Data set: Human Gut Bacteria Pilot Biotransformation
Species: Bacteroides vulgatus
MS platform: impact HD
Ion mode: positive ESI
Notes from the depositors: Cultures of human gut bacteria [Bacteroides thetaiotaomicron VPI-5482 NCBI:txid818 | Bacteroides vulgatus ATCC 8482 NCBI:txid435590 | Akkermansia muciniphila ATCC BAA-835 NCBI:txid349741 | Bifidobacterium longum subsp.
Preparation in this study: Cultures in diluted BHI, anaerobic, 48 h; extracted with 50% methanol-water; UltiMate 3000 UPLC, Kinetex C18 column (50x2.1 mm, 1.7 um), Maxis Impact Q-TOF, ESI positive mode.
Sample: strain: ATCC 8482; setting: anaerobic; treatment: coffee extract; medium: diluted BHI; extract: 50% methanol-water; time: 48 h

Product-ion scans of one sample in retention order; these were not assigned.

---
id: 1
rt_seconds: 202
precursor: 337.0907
m_z: [70.0061, 84.0266, 110.0247, 120.0379, 129.0592, 130.0416, 147.0745, 155.0573, 217.1034, 244.1418, 266.1445, 274.9567, 292.9690, 337.0907]
y: [13, 25, 100, 18, 20, 17, 44, 9, 11, 38, 13, 14, 30, 30]

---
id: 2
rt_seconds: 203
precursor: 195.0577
m_z: [70.9000, 72.8806, 83.0056, 90.8962, 110.0246, 111.0271, 122.0562, 122.9990, 132.9176, 138.0261, 139.0299, 142.9156, 150.9324, 195.0573]
y: [7, 3, 8, 4, 18, 5, 4, 16, 22, 100, 10, 10, 21, 35]

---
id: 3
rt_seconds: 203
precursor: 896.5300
m_z: [342.1671, 455.2581, 486.2615, 583.3254, 584.3325, 601.3307, 602.3398, 698.3895, 699.3888, 700.4053, 701.3955, 781.4687, 782.4622, 896.5245]
y: [10, 16, 8, 23, 9, 7, 7, 100, 44, 13, 8, 27, 15, 19]

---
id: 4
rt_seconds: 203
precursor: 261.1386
m_z: [98.9261, 99.9299, 102.9196, 105.0232, 110.0229, 112.9895, 116.9414, 120.0364, 121.0391, 134.9561, 152.9696, 158.9612, 188.1121, 214.9990]
y: [100, 6, 7, 8, 12, 7, 43, 55, 10, 26, 15, 12, 26, 8]

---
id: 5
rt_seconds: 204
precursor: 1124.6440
m_z: [342.1667, 344.1682, 455.2590, 472.2333, 583.3227, 584.3255, 653.4045, 781.4636, 782.4681, 783.4716, 926.5040, 927.5084, 928.5115, 1124.6429]
y: [10, 10, 12, 10, 42, 11, 9, 47, 20, 6, 100, 51, 15, 49]

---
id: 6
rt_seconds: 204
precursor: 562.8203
m_z: [70.0072, 118.0419, 171.1155, 199.0785, 199.1141, 227.0772, 229.0935, 245.1018, 292.1462, 326.1574, 342.1693, 344.1684, 455.2586, 472.2860]
y: [23, 23, 77, 54, 42, 66, 23, 22, 24, 28, 43, 100, 65, 33]

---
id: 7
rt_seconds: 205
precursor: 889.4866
m_z: [217.1067, 229.1290, 235.1201, 245.1055, 263.1176, 286.1571, 360.1793, 383.2182, 384.2213, 399.1943, 530.2932, 627.3517, 628.3538, 889.4877]
y: [9, 24, 5, 9, 9, 8, 10, 100, 25, 6, 5, 37, 14, 19]

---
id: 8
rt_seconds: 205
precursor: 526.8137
m_z: [70.0072, 86.0439, 143.0780, 155.0470, 171.0783, 229.1295, 230.1335, 240.1275, 244.1049, 313.6767, 399.2337, 441.7578, 442.2612, 526.8092]
y: [8, 12, 5, 7, 9, 100, 6, 6, 5, 6, 5, 7, 7, 6]

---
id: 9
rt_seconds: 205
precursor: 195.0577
m_z: [72.8798, 83.0062, 90.8961, 96.9896, 110.0251, 122.9986, 130.9226, 132.9164, 138.0251, 139.0289, 142.9143, 148.9350, 150.9318, 195.0576]
y: [4, 7, 6, 3, 15, 10, 3, 14, 100, 6, 4, 4, 13, 31]

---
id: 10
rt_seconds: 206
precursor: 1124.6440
m_z: [342.1670, 344.1692, 455.2593, 472.2338, 583.3228, 584.3253, 653.4036, 781.4644, 782.4689, 783.4692, 926.5045, 927.5068, 928.5115, 1124.6429]
y: [8, 10, 12, 9, 35, 13, 9, 46, 23, 5, 100, 47, 14, 45]

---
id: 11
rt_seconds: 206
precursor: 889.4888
m_z: [217.1064, 229.1293, 245.1068, 263.1171, 286.1573, 360.1813, 383.2184, 384.2202, 399.1951, 530.2947, 627.3502, 628.3531, 629.3546, 889.4882]
y: [9, 24, 10, 9, 11, 10, 100, 24, 6, 4, 37, 14, 4, 18]

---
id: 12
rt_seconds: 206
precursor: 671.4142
m_z: [120.0366, 126.0116, 195.0824, 199.1143, 217.1066, 245.1067, 279.1517, 342.1652, 360.1784, 376.2126, 377.2134, 473.2701, 474.2735, 475.2771]
y: [6, 3, 3, 3, 7, 9, 7, 5, 8, 22, 4, 100, 28, 5]

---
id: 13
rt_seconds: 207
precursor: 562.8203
m_z: [120.0364, 171.1160, 199.0771, 199.1154, 227.0774, 229.0933, 245.1037, 292.1488, 326.1590, 342.1647, 344.1690, 455.2566, 472.2854, 486.2672]
y: [28, 100, 64, 54, 99, 47, 30, 26, 34, 43, 90, 67, 53, 26]

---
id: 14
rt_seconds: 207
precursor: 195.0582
m_z: [72.8803, 83.0062, 90.8961, 110.0240, 122.9993, 132.9166, 136.0086, 138.0258, 139.0286, 142.9172, 150.9308, 155.9365, 168.9427, 195.0571]
y: [6, 6, 10, 18, 15, 11, 3, 100, 5, 6, 20, 6, 3, 31]

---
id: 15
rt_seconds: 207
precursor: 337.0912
m_z: [70.0075, 84.0274, 98.9262, 110.0243, 120.0361, 129.0594, 147.0752, 197.9471, 231.0996, 240.1098, 244.1423, 256.9471, 292.9657, 337.0896]
y: [30, 31, 15, 100, 37, 17, 15, 11, 11, 15, 31, 11, 12, 39]

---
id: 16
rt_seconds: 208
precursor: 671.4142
m_z: [120.0368, 171.1154, 195.0833, 199.1149, 217.1068, 245.1053, 279.1508, 342.1660, 360.1804, 376.2136, 377.2154, 473.2700, 474.2733, 475.2756]
y: [3, 4, 4, 4, 7, 8, 11, 5, 7, 18, 5, 100, 30, 4]

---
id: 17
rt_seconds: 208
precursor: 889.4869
m_z: [217.1070, 229.1285, 245.1063, 263.1169, 286.1571, 360.1802, 383.2178, 384.2203, 399.1919, 530.2940, 627.3524, 628.3533, 629.3530, 889.4835]
y: [9, 24, 9, 8, 12, 12, 100, 22, 6, 5, 41, 14, 4, 17]

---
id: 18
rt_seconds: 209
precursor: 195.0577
m_z: [70.8997, 72.8805, 83.0065, 90.8946, 108.9939, 110.0243, 122.9989, 132.9170, 138.0259, 139.0271, 142.9144, 150.9314, 155.9873, 195.0588]
y: [4, 4, 8, 5, 3, 24, 7, 17, 100, 6, 5, 9, 2, 25]

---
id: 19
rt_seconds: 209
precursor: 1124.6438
m_z: [342.1725, 344.1669, 455.2650, 472.2290, 472.2839, 583.3210, 584.3190, 682.4005, 781.4641, 782.4666, 926.4977, 927.5067, 928.5098, 1124.6451]
y: [16, 16, 19, 11, 10, 60, 17, 15, 50, 31, 100, 43, 29, 47]

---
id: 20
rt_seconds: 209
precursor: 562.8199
m_z: [70.0062, 86.0433, 120.0346, 171.1176, 227.0782, 229.1301, 245.1037, 337.0921, 342.1686, 344.1694, 449.2314, 455.2625, 457.1425, 472.2831]
y: [45, 46, 38, 58, 98, 53, 38, 42, 44, 69, 100, 72, 39, 48]

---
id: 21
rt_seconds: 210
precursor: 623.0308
m_z: [289.9249, 331.9391, 351.9470, 393.9604, 413.9681, 415.9618, 455.9796, 457.9776, 475.9886, 477.9840, 540.0031, 541.0065, 558.0139, 623.0318]
y: [5, 8, 6, 18, 10, 12, 12, 4, 16, 31, 83, 9, 27, 100]

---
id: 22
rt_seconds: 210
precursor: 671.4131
m_z: [70.0059, 120.0360, 171.1143, 195.0850, 199.1146, 217.1074, 245.1046, 279.1510, 341.1698, 360.1797, 376.2120, 377.2185, 473.2699, 474.2746]
y: [5, 10, 4, 5, 4, 10, 13, 10, 4, 4, 25, 8, 100, 36]

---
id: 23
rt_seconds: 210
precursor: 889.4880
m_z: [155.0493, 217.1063, 229.1286, 245.1093, 263.1199, 286.1606, 360.1787, 383.2173, 384.2191, 479.2620, 530.2828, 627.3516, 628.3635, 889.4858]
y: [6, 12, 29, 14, 16, 11, 10, 100, 25, 6, 6, 36, 14, 18]

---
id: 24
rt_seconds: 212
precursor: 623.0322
m_z: [331.9386, 333.9360, 351.9467, 393.9593, 413.9682, 415.9634, 455.9815, 457.9773, 475.9873, 477.9830, 540.0027, 541.0065, 558.0144, 623.0315]
y: [10, 4, 7, 19, 13, 12, 16, 5, 19, 35, 90, 10, 30, 100]

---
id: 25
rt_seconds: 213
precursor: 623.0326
m_z: [331.9396, 351.9474, 353.9435, 393.9600, 413.9681, 415.9645, 455.9807, 475.9892, 477.9840, 540.0032, 541.0073, 558.0146, 559.0172, 623.0319]
y: [10, 7, 5, 17, 13, 14, 17, 16, 33, 92, 11, 31, 4, 100]

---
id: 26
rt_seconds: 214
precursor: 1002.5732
m_z: [217.1088, 229.1315, 245.1015, 383.2179, 384.2200, 399.1932, 408.1815, 473.2701, 620.3469, 627.3521, 628.3497, 790.4232, 791.4210, 1002.5742]
y: [7, 16, 6, 100, 22, 8, 8, 6, 10, 43, 11, 15, 14, 41]

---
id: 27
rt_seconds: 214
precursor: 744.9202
m_z: [70.0071, 169.0988, 197.0988, 229.1298, 230.1338, 338.1211, 409.1997, 410.2040, 437.1960, 438.2014, 550.2836, 607.3047, 686.4025, 711.3893]
y: [8, 46, 11, 100, 13, 42, 40, 12, 63, 15, 14, 13, 11, 7]

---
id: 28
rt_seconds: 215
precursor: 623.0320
m_z: [289.9254, 331.9399, 351.9458, 393.9606, 413.9679, 415.9633, 455.9792, 457.9761, 475.9885, 477.9829, 540.0026, 541.0045, 558.0142, 623.0319]
y: [5, 10, 6, 15, 12, 11, 16, 5, 16, 31, 80, 9, 27, 100]

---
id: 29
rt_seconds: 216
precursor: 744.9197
m_z: [70.0072, 169.0987, 197.0974, 229.1293, 230.1359, 310.1257, 338.1211, 409.1988, 410.1998, 437.1964, 438.2005, 550.2842, 607.3076, 624.8771]
y: [16, 40, 12, 100, 16, 11, 47, 62, 11, 86, 23, 24, 14, 13]

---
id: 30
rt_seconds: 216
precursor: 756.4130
m_z: [169.0987, 186.0961, 229.1298, 338.1222, 360.1812, 361.1782, 437.1972, 550.2775, 627.2360, 636.3651, 699.3666, 754.3884, 754.4641, 756.4135]
y: [13, 9, 31, 10, 30, 12, 20, 10, 11, 12, 12, 9, 12, 100]

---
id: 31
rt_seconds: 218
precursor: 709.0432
m_z: [70.0065, 86.0436, 141.0626, 155.0818, 183.0810, 183.1197, 200.1093, 201.1126, 228.1078, 245.0910, 633.0027, 633.3419, 633.6678, 633.9994]
y: [10, 10, 10, 9, 8, 8, 100, 13, 15, 12, 14, 15, 20, 7]

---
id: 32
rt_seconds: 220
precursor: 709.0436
m_z: [70.0059, 86.0434, 155.0833, 183.0830, 183.1166, 200.1102, 201.1106, 228.1106, 245.0918, 601.3120, 633.0010, 633.3326, 633.6661, 634.3357]
y: [8, 10, 21, 17, 13, 100, 11, 29, 14, 8, 15, 12, 18, 12]

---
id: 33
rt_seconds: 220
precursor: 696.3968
m_z: [70.0068, 200.1107, 228.1085, 245.0909, 246.0946, 342.1713, 373.1709, 455.2584, 467.2688, 472.2793, 486.2642, 583.3237, 584.3237, 638.3495]
y: [7, 35, 11, 100, 10, 17, 17, 14, 7, 9, 7, 42, 13, 18]

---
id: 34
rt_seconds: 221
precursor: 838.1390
m_z: [230.0905, 245.0907, 246.0929, 340.1455, 342.1680, 453.2420, 455.2555, 537.3021, 583.3217, 584.3318, 635.3528, 638.3562, 653.3636, 827.4343]
y: [8, 100, 9, 9, 10, 12, 9, 6, 32, 12, 6, 7, 24, 14]

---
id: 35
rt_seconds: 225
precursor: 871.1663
m_z: [227.0766, 245.1072, 340.1462, 342.1657, 344.1685, 345.1708, 453.2395, 455.2601, 540.2731, 583.3237, 584.3245, 635.3483, 653.3646, 654.3654]
y: [24, 8, 11, 17, 100, 24, 18, 11, 9, 37, 12, 10, 28, 13]

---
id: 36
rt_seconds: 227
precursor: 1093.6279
m_z: [227.0756, 337.0967, 344.1691, 345.1722, 472.2384, 473.2752, 565.3394, 583.3246, 584.3248, 926.5038, 927.5092, 928.5100, 1025.5747, 1032.6277]
y: [12, 4, 100, 23, 16, 6, 5, 17, 6, 43, 29, 9, 5, 6]

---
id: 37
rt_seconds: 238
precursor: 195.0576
m_z: [72.8799, 83.0059, 90.8981, 108.9918, 110.0241, 111.0298, 116.9404, 123.0000, 132.9169, 138.0258, 139.0273, 142.9126, 150.9324, 195.0583]
y: [10, 6, 6, 6, 22, 3, 3, 13, 12, 100, 9, 9, 24, 37]

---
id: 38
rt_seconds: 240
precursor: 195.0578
m_z: [83.0060, 90.8963, 98.9263, 100.8941, 108.9913, 110.0245, 122.9990, 132.9183, 138.0262, 139.0307, 142.9141, 150.9317, 173.9502, 195.0570]
y: [6, 5, 3, 4, 4, 21, 13, 10, 100, 4, 6, 15, 3, 35]

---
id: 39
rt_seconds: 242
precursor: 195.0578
m_z: [68.9863, 72.8790, 83.0057, 90.8967, 108.9937, 110.0256, 122.9995, 132.9170, 138.0262, 139.0294, 142.9147, 148.9375, 150.9324, 195.0582]
y: [3, 2, 11, 3, 10, 16, 12, 13, 100, 10, 4, 4, 13, 42]

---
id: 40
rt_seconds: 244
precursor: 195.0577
m_z: [83.0055, 90.8955, 98.0111, 108.9912, 110.0246, 122.9986, 128.9087, 132.9177, 138.0260, 139.0293, 142.9145, 148.9368, 150.9319, 195.0582]
y: [5, 5, 3, 5, 29, 12, 3, 10, 100, 9, 3, 4, 14, 39]

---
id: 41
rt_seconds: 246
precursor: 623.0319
m_z: [289.9229, 331.9383, 351.9459, 393.9597, 413.9682, 415.9638, 455.9805, 457.9744, 475.9876, 477.9843, 540.0033, 541.0047, 558.0148, 623.0325]
y: [6, 11, 8, 17, 13, 12, 19, 6, 20, 36, 94, 9, 34, 100]

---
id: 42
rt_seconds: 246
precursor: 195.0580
m_z: [68.9867, 83.0070, 90.8959, 110.0250, 111.0078, 122.9995, 132.9180, 136.0093, 138.0257, 139.0284, 142.9156, 150.9308, 155.9402, 195.0574]
y: [5, 4, 9, 28, 3, 15, 14, 4, 100, 8, 3, 14, 4, 36]

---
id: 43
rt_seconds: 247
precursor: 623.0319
m_z: [289.9251, 331.9378, 351.9471, 393.9595, 413.9676, 415.9645, 455.9798, 457.9765, 475.9868, 477.9846, 540.0032, 541.0048, 558.0151, 623.0320]
y: [4, 6, 6, 16, 12, 11, 14, 4, 17, 31, 80, 9, 27, 100]

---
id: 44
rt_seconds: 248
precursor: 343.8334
m_z: [104.9450, 104.9862, 110.0234, 120.0350, 147.0772, 149.0199, 163.0392, 183.1476, 240.2085, 241.2147, 244.1404, 262.9611, 296.9580, 301.0645]
y: [5, 6, 9, 3, 3, 4, 15, 3, 100, 11, 4, 3, 3, 3]

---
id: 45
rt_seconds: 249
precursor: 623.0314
m_z: [291.9204, 331.9383, 351.9476, 393.9597, 413.9673, 415.9629, 455.9799, 457.9751, 475.9877, 477.9839, 540.0040, 541.0070, 558.0145, 623.0331]
y: [4, 7, 6, 16, 12, 11, 15, 5, 18, 35, 80, 10, 29, 100]

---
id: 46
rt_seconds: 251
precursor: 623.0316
m_z: [289.9242, 331.9402, 351.9456, 393.9595, 413.9682, 415.9651, 455.9811, 457.9767, 475.9872, 477.9844, 540.0039, 541.0063, 558.0151, 623.0325]
y: [6, 8, 6, 18, 13, 12, 17, 6, 17, 35, 83, 10, 31, 100]

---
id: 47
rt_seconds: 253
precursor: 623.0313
m_z: [289.9238, 331.9380, 351.9475, 393.9595, 395.9548, 413.9688, 415.9639, 455.9792, 475.9872, 477.9842, 540.0030, 541.0059, 558.0151, 623.0317]
y: [4, 10, 8, 20, 5, 15, 13, 15, 16, 34, 86, 9, 28, 100]

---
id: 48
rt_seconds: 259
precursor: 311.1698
m_z: [98.9259, 108.9816, 110.9979, 125.0154, 149.0239, 153.0184, 163.0770, 181.0181, 181.0905, 191.0766, 209.0896, 210.0944, 237.0898, 238.0946]
y: [3, 4, 13, 6, 4, 22, 5, 7, 9, 26, 100, 17, 18, 3]

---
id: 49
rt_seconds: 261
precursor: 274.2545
m_z: [88.0218, 91.0033, 98.9244, 106.0378, 134.9588, 212.2142, 230.2294, 256.2420, 274.2540]
y: [6, 2, 5, 15, 2, 2, 3, 16, 100]

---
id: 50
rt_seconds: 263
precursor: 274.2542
m_z: [88.0229, 98.9251, 106.0385, 134.9320, 212.2112, 256.2397, 257.2472, 274.2542]
y: [19, 7, 21, 3, 3, 8, 4, 100]

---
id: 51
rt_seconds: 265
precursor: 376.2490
m_z: [98.9286, 208.1141, 209.1003, 218.1013, 275.1552, 276.1621, 292.1851, 292.9667, 293.1686, 294.1766, 302.1695, 303.1703, 358.2360, 376.2488]
y: [2, 6, 22, 7, 8, 4, 24, 2, 12, 5, 29, 6, 3, 100]

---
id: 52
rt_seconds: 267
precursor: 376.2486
m_z: [76.9502, 104.9876, 149.0240, 209.0997, 219.0832, 252.9492, 256.9399, 274.9579, 275.1532, 292.1813, 292.9673, 293.1696, 302.1691, 376.2482]
y: [8, 5, 11, 22, 5, 6, 7, 11, 13, 21, 9, 8, 25, 100]

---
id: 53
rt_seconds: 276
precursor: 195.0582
m_z: [83.0046, 90.8980, 94.9978, 98.9254, 110.0250, 123.0005, 130.9186, 132.9186, 135.0034, 138.0260, 139.0295, 150.9337, 155.0277, 195.0572]
y: [4, 3, 3, 5, 23, 9, 4, 12, 3, 100, 5, 5, 3, 26]

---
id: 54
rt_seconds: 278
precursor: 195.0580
m_z: [70.8991, 83.0072, 90.8959, 94.9969, 108.9123, 110.0242, 120.9831, 122.9994, 129.9546, 132.9184, 138.0264, 139.0319, 150.9329, 195.0584]
y: [3, 6, 5, 6, 3, 18, 4, 7, 3, 8, 100, 7, 10, 31]

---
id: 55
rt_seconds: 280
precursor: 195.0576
m_z: [72.8797, 83.0043, 90.8955, 108.9925, 110.0243, 111.0066, 122.9984, 132.9162, 138.0260, 139.0296, 150.9326, 155.9362, 195.0579]
y: [6, 8, 6, 4, 34, 4, 18, 12, 100, 5, 13, 5, 32]

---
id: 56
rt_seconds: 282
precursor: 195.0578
m_z: [72.8800, 83.0092, 108.9938, 110.0248, 116.9367, 122.9999, 132.9188, 135.0070, 138.0259, 139.0281, 142.9124, 150.9317, 173.9480, 195.0580]
y: [5, 3, 6, 27, 3, 8, 6, 3, 100, 4, 5, 15, 3, 30]

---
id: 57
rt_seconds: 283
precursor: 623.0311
m_z: [331.9391, 351.9476, 353.9426, 373.9535, 393.9597, 413.9673, 415.9639, 455.9806, 475.9875, 477.9836, 540.0023, 541.0059, 558.0142, 623.0320]
y: [8, 7, 5, 5, 19, 12, 12, 12, 23, 38, 85, 9, 32, 100]

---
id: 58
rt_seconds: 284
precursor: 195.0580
m_z: [70.8985, 83.0064, 98.9145, 110.0247, 111.0086, 111.9405, 122.9997, 132.9162, 138.0255, 142.9118, 148.9334, 150.9303, 195.0591]
y: [3, 10, 2, 18, 3, 3, 11, 8, 100, 2, 3, 6, 24]

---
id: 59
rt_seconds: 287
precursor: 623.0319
m_z: [289.9233, 331.9381, 351.9472, 393.9590, 413.9688, 415.9630, 455.9817, 457.9763, 475.9868, 477.9840, 540.0035, 541.0044, 558.0154, 623.0316]
y: [7, 8, 9, 19, 12, 10, 15, 6, 19, 35, 90, 12, 28, 100]

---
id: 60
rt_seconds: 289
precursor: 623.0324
m_z: [289.9239, 331.9405, 351.9478, 393.9620, 413.9688, 415.9650, 455.9786, 457.9783, 475.9877, 477.9840, 540.0028, 541.0056, 558.0138, 623.0321]
y: [5, 8, 5, 15, 11, 12, 13, 5, 20, 31, 77, 9, 27, 100]
